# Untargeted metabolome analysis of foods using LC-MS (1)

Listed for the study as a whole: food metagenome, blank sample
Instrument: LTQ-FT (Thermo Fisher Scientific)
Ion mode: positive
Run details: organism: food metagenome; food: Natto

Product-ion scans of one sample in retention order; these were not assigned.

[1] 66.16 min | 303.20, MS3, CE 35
idx	MZ	rel. int.
1	98.026	28
2	156.041	1000
3	285.338	45
4	286.417	26

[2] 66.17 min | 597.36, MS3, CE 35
idx	MZ	rel. int.
1	327.513	1000

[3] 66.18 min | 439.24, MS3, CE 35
idx	MZ	rel. int.
1	329.197	683
2	408.904	789
3	417.063	1000

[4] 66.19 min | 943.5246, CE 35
idx	MZ	rel. int.
1	423.268	246
2	496.651	322
3	599.354	900
4	600.525	1000
5	617.965	425
6	620.576	455
7	635.202	376
8	662.933	249
9	754.480	145
10	798.216	837
11	909.466	539
12	922.660	327
13	925.908	199

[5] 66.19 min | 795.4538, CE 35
idx	MZ	rel. int.
1	361.445	539
2	481.549	323
3	533.341	121
4	551.608	483
5	552.314	96
6	557.415	205
7	565.507	142
8	612.362	198
9	614.122	159
10	633.570	160
11	678.763	260
12	682.726	1000
13	689.042	309
14	693.445	59
15	733.520	142
16	751.633	164
17	759.530	226
18	782.090	111

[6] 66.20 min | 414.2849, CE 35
idx	MZ	rel. int.
1	156.080	41
2	255.179	112
3	265.143	22
4	266.172	77
5	269.024	24
6	283.168	229
7	286.252	32
8	294.081	21
9	297.102	23
10	360.310	50
11	378.295	1000
12	396.205	875

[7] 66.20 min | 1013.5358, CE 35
idx	MZ	rel. int.
1	425.254	358
2	512.678	98
3	527.289	885
4	571.427	444
5	620.632	354
6	737.406	370
7	742.457	584
8	754.618	491
9	840.483	445
10	843.789	180
11	845.562	270
12	902.734	1000
13	949.943	575
14	951.723	332
15	959.564	409
16	997.460	237

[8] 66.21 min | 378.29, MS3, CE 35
idx	MZ	rel. int.
1	277.317	519
2	295.354	25
3	332.238	64
4	342.285	42
5	343.197	21
6	350.514	36
7	360.280	1000
8	361.424	22

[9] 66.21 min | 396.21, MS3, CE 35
idx	MZ	rel. int.
1	139.262	35
2	175.191	35
3	191.202	60
4	241.304	35
5	248.044	88
6	254.219	43
7	255.787	38
8	259.039	25
9	266.214	215
10	283.250	62
11	286.091	118
12	294.244	67
13	360.335	267
14	378.342	1000

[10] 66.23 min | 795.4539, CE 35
idx	MZ	rel. int.
1	421.482	380
2	439.383	393
3	457.202	81
4	518.149	58
5	541.061	81
6	557.452	133
7	576.622	62
8	593.566	54
9	597.365	1000
10	603.665	59
11	614.871	244
12	615.610	70
13	664.350	64
14	676.170	68
15	699.463	62
16	751.305	42
17	768.911	110
18	786.906	76

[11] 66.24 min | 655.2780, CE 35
idx	MZ	rel. int.
1	523.329	61
2	524.340	29
3	537.325	41
4	538.388	21
5	565.418	20
6	577.253	33
7	581.425	21
8	582.415	141
9	583.497	89
10	595.361	190
11	596.412	1000
12	597.385	419
13	637.351	345
14	638.500	134
15	640.418	21

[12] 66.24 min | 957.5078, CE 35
idx	MZ	rel. int.
1	260.155	211
2	421.407	529
3	439.524	475
4	532.628	203
5	597.633	281
6	615.138	390
7	624.245	1000
8	711.744	349
9	731.235	175
10	792.703	484
11	795.971	204
12	875.186	430
13	898.497	763
14	900.555	270
15	912.582	254
16	925.311	208
17	939.745	339
18	942.475	187

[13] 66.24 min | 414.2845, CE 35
idx	MZ	rel. int.
1	156.080	34
2	255.198	62
3	266.092	83
4	269.114	24
5	283.191	180
6	286.157	42
7	295.210	28
8	297.286	32
9	313.289	20
10	360.395	67
11	378.259	1000
12	396.201	815

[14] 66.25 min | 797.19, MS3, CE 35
idx	MZ	rel. int.
1	283.529	191
2	423.529	179
3	441.049	615
4	581.394	343
5	599.586	1000
6	617.135	236
7	649.315	349
8	696.521	237

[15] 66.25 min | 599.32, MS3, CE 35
idx	MZ	rel. int.
1	191.179	81
2	207.349	73
3	247.303	101
4	253.163	103
5	255.446	126
6	295.293	90
7	323.331	71
8	335.282	85
9	347.370	90
10	351.154	161
11	405.400	102
12	419.386	105
13	422.878	235
14	423.560	542
15	435.494	85
16	441.460	390
17	537.583	89
18	581.550	1000

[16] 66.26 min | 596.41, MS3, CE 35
idx	MZ	rel. int.
1	479.503	35
2	523.366	476
3	524.404	262
4	537.346	1000
5	538.481	327
6	551.506	177
7	552.449	110
8	553.476	27
9	578.412	48
10	579.502	23
11	581.304	154
12	582.475	68

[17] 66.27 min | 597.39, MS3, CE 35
idx	MZ	rel. int.
1	479.441	24
2	523.394	420
3	524.353	640
4	537.426	539
5	538.402	1000
6	550.302	22
7	551.391	128
8	552.356	267
9	553.314	21
10	578.393	38
11	579.394	63
12	581.451	101
13	582.476	170
14	595.355	36

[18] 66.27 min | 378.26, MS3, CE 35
idx	MZ	rel. int.
1	262.413	24
2	277.258	528
3	332.395	69
4	342.386	22
5	343.207	44
6	350.377	50
7	360.341	1000

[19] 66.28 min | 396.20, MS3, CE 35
idx	MZ	rel. int.
1	248.205	25
2	249.064	23
3	259.388	40
4	262.374	26
5	266.167	306
6	268.401	21
7	277.035	24
8	283.124	73
9	286.199	81
10	294.216	22
11	326.487	25
12	360.307	346
13	368.112	42
14	378.343	1000

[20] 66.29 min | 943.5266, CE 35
idx	MZ	rel. int.
1	281.230	412
2	423.510	177
3	615.496	418
4	616.580	152
5	629.209	262
6	684.260	342
7	760.768	139
8	781.723	298
9	796.776	274
10	797.469	188
11	819.510	239
12	849.599	584
13	857.067	203
14	866.658	214
15	886.066	468
16	906.207	1000
17	925.115	233
18	926.087	426

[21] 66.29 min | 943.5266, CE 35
idx	MZ	rel. int.
1	423.408	189
2	441.373	290
3	458.862	25
4	551.496	20
5	581.316	98
6	599.265	612
7	605.169	145
8	616.574	101
9	617.280	278
10	635.045	96
11	763.074	60
12	767.181	28
13	779.336	37
14	781.137	95
15	796.544	44
16	797.195	1000
17	820.620	22
18	925.090	47

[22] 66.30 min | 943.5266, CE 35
idx	MZ	rel. int.
1	326.207	315
2	443.311	176
3	452.421	245
4	453.744	204
5	511.783	374
6	530.262	338
7	683.379	282
8	697.534	171
9	701.365	1000
10	769.708	192
11	815.874	346
12	822.784	601
13	826.942	335
14	840.371	202
15	884.563	190
16	902.105	493
17	911.336	296
18	918.164	705

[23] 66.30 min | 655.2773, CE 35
idx	MZ	rel. int.
1	523.391	60
2	524.466	29
3	537.432	35
4	577.412	30
5	582.383	137
6	583.457	96
7	584.441	21
8	595.384	211
9	596.385	1000
10	597.386	438
11	637.428	394
12	638.397	120
13	640.404	22

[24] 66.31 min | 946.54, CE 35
idx	MZ	rel. int.
1	430.030	287
2	431.297	877
3	533.156	129
4	593.469	105
5	594.310	165
6	750.157	342
7	752.887	138
8	760.778	240
9	769.539	397
10	778.425	254
11	795.346	250
12	798.523	1000
13	846.343	209
14	874.580	309
15	882.275	231
16	905.494	408
17	917.817	263
18	935.159	129

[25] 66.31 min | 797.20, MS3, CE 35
idx	MZ	rel. int.
1	270.674	104
2	351.225	43
3	374.137	166
4	423.398	1000
5	441.479	680
6	581.341	377
7	599.445	743
8	617.232	210
9	618.216	89
10	783.568	46

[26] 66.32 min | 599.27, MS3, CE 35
idx	MZ	rel. int.
1	217.143	120
2	225.139	114
3	323.478	256
4	389.062	258
5	411.452	447
6	581.524	1000
7	593.218	294

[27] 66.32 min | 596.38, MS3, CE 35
idx	MZ	rel. int.
1	479.397	23
2	493.650	21
3	523.328	767
4	524.342	254
5	536.400	92
6	537.362	1000
7	538.404	461
8	550.518	22
9	551.463	213
10	552.495	111
11	578.471	69
12	581.294	195
13	582.415	57

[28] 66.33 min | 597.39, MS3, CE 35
idx	MZ	rel. int.
1	523.503	124
2	524.361	852
3	525.019	23
4	537.425	238
5	538.397	1000
6	551.446	59
7	552.434	211
8	553.683	35
9	579.578	38
10	582.300	208

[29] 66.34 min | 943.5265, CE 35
idx	MZ	rel. int.
1	423.431	122
2	441.273	403
3	485.370	85
4	545.328	94
5	575.501	79
6	580.787	73
7	598.882	176
8	599.527	442
9	605.215	199
10	617.017	313
11	684.440	60
12	740.413	82
13	763.179	181
14	767.556	69
15	797.192	1000
16	820.609	129
17	924.406	221
18	925.083	74

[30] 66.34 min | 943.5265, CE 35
idx	MZ	rel. int.
1	412.313	221
2	457.277	343
3	563.852	276
4	600.544	320
5	628.206	200
6	646.389	1000
7	654.397	596
8	659.217	610
9	750.037	620
10	783.942	405
11	799.210	405
12	806.619	591
13	818.405	249
14	883.071	378
15	887.804	572
16	896.621	331
17	909.854	569
18	927.969	415

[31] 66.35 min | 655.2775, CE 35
idx	MZ	rel. int.
1	523.375	76
2	524.346	35
3	537.329	32
4	565.438	28
5	577.362	28
6	578.444	22
7	582.374	135
8	583.435	87
9	584.410	21
10	595.520	208
11	596.413	1000
12	597.404	413
13	637.373	350
14	638.473	121

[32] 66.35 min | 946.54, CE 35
idx	MZ	rel. int.
1	562.475	300
2	602.447	271
3	716.499	340
4	725.928	211
5	741.515	198
6	744.788	292
7	750.963	403
8	765.921	256
9	799.418	376
10	800.262	269
11	859.957	1000
12	879.335	249
13	893.493	353
14	913.016	628
15	917.008	220
16	920.967	341
17	928.533	498
18	929.471	413

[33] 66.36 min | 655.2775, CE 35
idx	MZ	rel. int.
1	523.520	47
2	524.475	38
3	538.342	25
4	565.406	24
5	577.325	36
6	578.515	32
7	582.344	142
8	583.386	151
9	584.446	70
10	595.385	179
11	596.424	1000
12	597.399	778
13	598.493	217
14	637.416	428
15	638.418	300
16	639.339	53
17	641.455	23

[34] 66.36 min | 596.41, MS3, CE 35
idx	MZ	rel. int.
1	523.304	648
2	524.486	271
3	537.317	1000
4	538.466	359
5	550.737	44
6	551.440	165
7	552.396	103
8	553.478	21
9	578.403	56
10	581.383	177
11	582.420	68

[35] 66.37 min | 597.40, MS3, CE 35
idx	MZ	rel. int.
1	480.322	48
2	523.606	188
3	524.390	756
4	525.534	25
5	537.294	248
6	538.424	1000
7	551.432	45
8	552.412	268
9	553.560	61
10	579.459	39
11	582.449	226

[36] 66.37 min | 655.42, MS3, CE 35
idx	MZ	rel. int.
1	523.376	52
2	577.375	29
3	582.379	138
4	583.455	55
5	595.426	137
6	596.397	1000
7	597.460	169
8	637.438	344
9	638.433	49

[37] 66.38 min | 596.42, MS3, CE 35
idx	MZ	rel. int.
1	479.449	38
2	480.418	27
3	523.357	647
4	524.363	555
5	525.396	26
6	537.339	1000
7	538.400	752
8	550.513	40
9	551.433	176
10	552.462	251
11	553.347	76
12	568.501	27
13	578.301	56
14	579.577	47
15	581.495	159
16	582.543	161

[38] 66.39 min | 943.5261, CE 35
idx	MZ	rel. int.
1	441.286	1000
2	581.488	872
3	583.803	216
4	599.210	910
5	617.029	633
6	715.572	568
7	758.254	276
8	775.770	434
9	796.957	848
10	797.628	497
11	804.625	297
12	872.481	227
13	899.682	353
14	901.523	250
15	906.058	257
16	916.687	412
17	924.180	245
18	934.128	310

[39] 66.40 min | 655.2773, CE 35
idx	MZ	rel. int.
1	523.377	42
2	524.471	44
3	525.482	22
4	537.382	21
5	538.478	32
6	565.356	33
7	577.334	29
8	578.469	31
9	582.378	137
10	583.403	175
11	584.565	42
12	595.385	180
13	596.415	1000
14	597.373	784
15	598.470	197
16	637.413	380
17	638.402	353
18	639.474	84

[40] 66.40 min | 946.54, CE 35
idx	MZ	rel. int.
1	312.376	336
2	385.044	451
3	396.426	365
4	473.517	347
5	587.060	358
6	734.534	610
7	767.660	304
8	799.887	453
9	839.158	598
10	864.074	326
11	875.515	317
12	878.637	444
13	882.413	414
14	886.131	444
15	897.167	364
16	927.852	1000
17	932.687	394
18	934.545	308

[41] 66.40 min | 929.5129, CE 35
idx	MZ	rel. int.
1	356.336	228
2	499.713	169
3	545.402	266
4	623.377	166
5	630.493	245
6	685.206	268
7	717.626	147
8	767.693	171
9	828.681	237
10	850.316	118
11	871.454	249
12	875.815	135
13	879.562	190
14	881.848	311
15	893.697	185
16	908.383	1000
17	911.425	397
18	916.805	617

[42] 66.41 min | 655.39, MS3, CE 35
idx	MZ	rel. int.
1	523.388	94
2	524.443	26
3	537.189	45
4	565.256	24
5	577.400	24
6	582.368	130
7	583.459	85
8	595.386	187
9	596.381	1000
10	597.497	240
11	637.376	342
12	638.438	76

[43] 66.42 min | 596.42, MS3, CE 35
idx	MZ	rel. int.
1	479.362	29
2	523.392	677
3	524.370	446
4	536.557	57
5	537.340	1000
6	538.462	701
7	550.630	24
8	551.534	234
9	552.427	237
10	553.443	28
11	578.398	63
12	579.481	22
13	581.380	140
14	582.421	133

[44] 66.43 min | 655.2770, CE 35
idx	MZ	rel. int.
1	523.355	48
2	524.386	60
3	537.465	27
4	538.407	33
5	565.410	33
6	566.423	23
7	577.239	42
8	578.524	38
9	582.325	179
10	583.423	196
11	584.352	72
12	595.487	207
13	596.446	914
14	597.418	1000
15	598.396	224
16	637.432	366
17	638.399	348
18	639.433	89

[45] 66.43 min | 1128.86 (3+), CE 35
idx	MZ	rel. int.
1	1104.631	133
2	1113.024	138
3	1292.784	174
4	1356.747	119
5	1509.905	112
6	1903.241	223
7	1934.363	137
8	1945.171	337
9	1950.904	1000
10	1956.304	611
11	1961.780	311
12	1962.833	177
13	1965.718	296
14	1967.330	189
15	1978.381	246
16	1979.507	107
17	1985.780	577
18	1997.014	763

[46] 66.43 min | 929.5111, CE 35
idx	MZ	rel. int.
1	462.276	354
2	553.394	269
3	591.046	208
4	630.504	537
5	641.702	187
6	650.115	218
7	657.487	313
8	731.376	469
9	806.678	292
10	815.918	1000
11	825.298	209
12	839.676	555
13	865.847	213
14	873.429	796
15	882.855	569
16	893.965	387
17	900.057	800
18	911.427	523

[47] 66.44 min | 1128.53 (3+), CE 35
idx	MZ	rel. int.
1	1884.812	122
2	1942.629	126
3	1943.961	132
4	1948.257	143
5	1951.729	122
6	1962.036	56
7	1962.844	269
8	1965.978	84
9	1968.851	106
10	1969.668	57
11	1972.190	79
12	1975.346	81
13	1986.494	483
14	1991.098	54
15	1992.195	156
16	1994.341	84
17	1995.175	1000
18	1997.007	243

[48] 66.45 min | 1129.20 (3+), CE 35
idx	MZ	rel. int.
1	1104.622	159
2	1110.673	170
3	1113.285	201
4	1460.611	161
5	1870.783	178
6	1952.575	636
7	1953.956	447
8	1966.936	330
9	1968.496	798
10	1973.696	165
11	1981.115	295
12	1984.264	440
13	1985.193	1000
14	1985.873	269
15	1987.030	868
16	1990.949	194
17	1992.126	174
18	1998.097	171

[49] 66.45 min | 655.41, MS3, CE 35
idx	MZ	rel. int.
1	523.369	92
2	537.463	23
3	565.385	21
4	577.664	39
5	581.538	34
6	582.413	156
7	583.471	69
8	595.414	135
9	596.418	1000
10	597.480	213
11	637.393	336
12	638.476	72
13	655.415	382

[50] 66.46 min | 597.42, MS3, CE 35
idx	MZ	rel. int.
1	480.586	21
2	523.487	144
3	524.324	732
4	525.410	190
5	537.525	165
6	538.404	1000
7	539.352	256
8	551.645	49
9	552.500	149
10	553.508	70
11	579.389	86
12	582.492	152
13	583.477	44

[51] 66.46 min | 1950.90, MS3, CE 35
idx	MZ	rel. int.
1	1653.104	137
2	1813.803	91
3	1827.192	58
4	1842.829	106
5	1864.123	276
6	1867.990	121
7	1885.070	252
8	1893.022	121
9	1896.860	524
10	1906.757	180
11	1930.342	703
12	1935.402	176
13	1936.334	299
14	1939.341	145
15	1941.053	344
16	1942.724	777
17	1944.191	1000
18	1946.667	620

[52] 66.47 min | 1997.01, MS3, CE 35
idx	MZ	rel. int.
1	1804.522	111
2	1843.577	327
3	1877.036	79
4	1896.682	411
5	1907.889	167
6	1912.885	137
7	1917.031	382
8	1927.637	1000
9	1953.971	105
10	1969.656	306
11	1978.190	176
12	1979.135	294
13	1982.003	111
14	1983.792	265
15	1986.871	118
16	1988.126	200
17	1993.271	326
18	1995.318	529

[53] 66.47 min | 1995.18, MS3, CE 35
idx	MZ	rel. int.
1	1865.631	154
2	1881.286	93
3	1882.827	105
4	1890.916	97
5	1895.748	98
6	1933.462	324
7	1937.115	103
8	1942.844	1000
9	1956.393	474
10	1963.726	169
11	1972.809	673
12	1976.271	307
13	1976.952	253
14	1977.861	135
15	1979.088	126
16	1986.925	228
17	1988.119	274
18	1989.773	387

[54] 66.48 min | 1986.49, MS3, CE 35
idx	MZ	rel. int.
1	1855.153	40
2	1874.102	34
3	1919.981	52
4	1924.119	64
5	1929.017	62
6	1931.033	141
7	1932.977	68
8	1937.095	146
9	1954.513	78
10	1955.984	57
11	1956.786	176
12	1960.029	49
13	1962.353	53
14	1964.220	1000
15	1965.553	35
16	1969.393	230
17	1970.377	62
18	1983.668	110

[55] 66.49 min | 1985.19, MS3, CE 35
idx	MZ	rel. int.
1	1830.236	92
2	1850.792	120
3	1851.397	99
4	1874.512	73
5	1899.791	94
6	1905.174	97
7	1922.726	288
8	1929.969	143
9	1931.288	165
10	1939.315	288
11	1949.487	163
12	1959.812	1000
13	1963.050	126
14	1965.562	104
15	1966.925	73
16	1971.172	134
17	1975.228	101
18	1976.429	124

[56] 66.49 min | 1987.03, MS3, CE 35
idx	MZ	rel. int.
1	1853.716	226
2	1895.537	544
3	1916.742	792
4	1926.865	469
5	1937.617	452
6	1939.585	315
7	1941.248	277
8	1947.185	333
9	1951.516	758
10	1952.781	254
11	1953.760	458
12	1959.032	921
13	1964.784	566
14	1966.834	380
15	1976.870	230
16	1978.813	457
17	1981.625	257
18	1982.810	1000

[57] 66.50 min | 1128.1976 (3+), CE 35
idx	MZ	rel. int.
1	1107.263	290
2	1158.170	286
3	1348.000	288
4	1509.686	327
5	1585.946	267
6	1918.334	619
7	1934.005	733
8	1935.346	653
9	1937.975	295
10	1943.776	838
11	1947.715	1000
12	1948.668	300
13	1958.052	592
14	1961.680	615
15	1978.130	349
16	1984.775	791
17	1994.576	406
18	1998.167	548

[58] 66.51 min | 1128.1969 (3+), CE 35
idx	MZ	rel. int.
1	1911.740	153
2	1915.971	160
3	1917.364	176
4	1922.029	1000
5	1925.370	264
6	1930.309	538
7	1946.323	161
8	1949.849	128
9	1952.431	495
10	1954.169	177
11	1972.214	239
12	1975.044	221
13	1986.857	138
14	1990.752	334
15	1993.036	290
16	1994.692	434
17	1996.937	206
18	1997.859	251

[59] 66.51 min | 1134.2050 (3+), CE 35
idx	MZ	rel. int.
1	1865.849	212
2	1898.468	202
3	1901.371	648
4	1904.434	224
5	1926.059	357
6	1928.140	227
7	1951.578	250
8	1954.505	751
9	1956.739	566
10	1958.729	299
11	1967.015	283
12	1971.117	357
13	1979.294	206
14	1986.253	417
15	1989.366	249
16	1996.288	1000
17	1997.709	249
18	1999.002	290

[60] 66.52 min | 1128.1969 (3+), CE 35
idx	MZ	rel. int.
1	1831.365	471
2	1848.141	189
3	1860.979	354
4	1925.164	223
5	1927.177	266
6	1928.529	264
7	1933.116	352
8	1941.700	292
9	1957.199	192
10	1959.637	253
11	1966.538	691
12	1969.484	701
13	1971.009	956
14	1975.967	822
15	1987.666	1000
16	1991.176	314
17	1992.621	201
18	1996.596	434
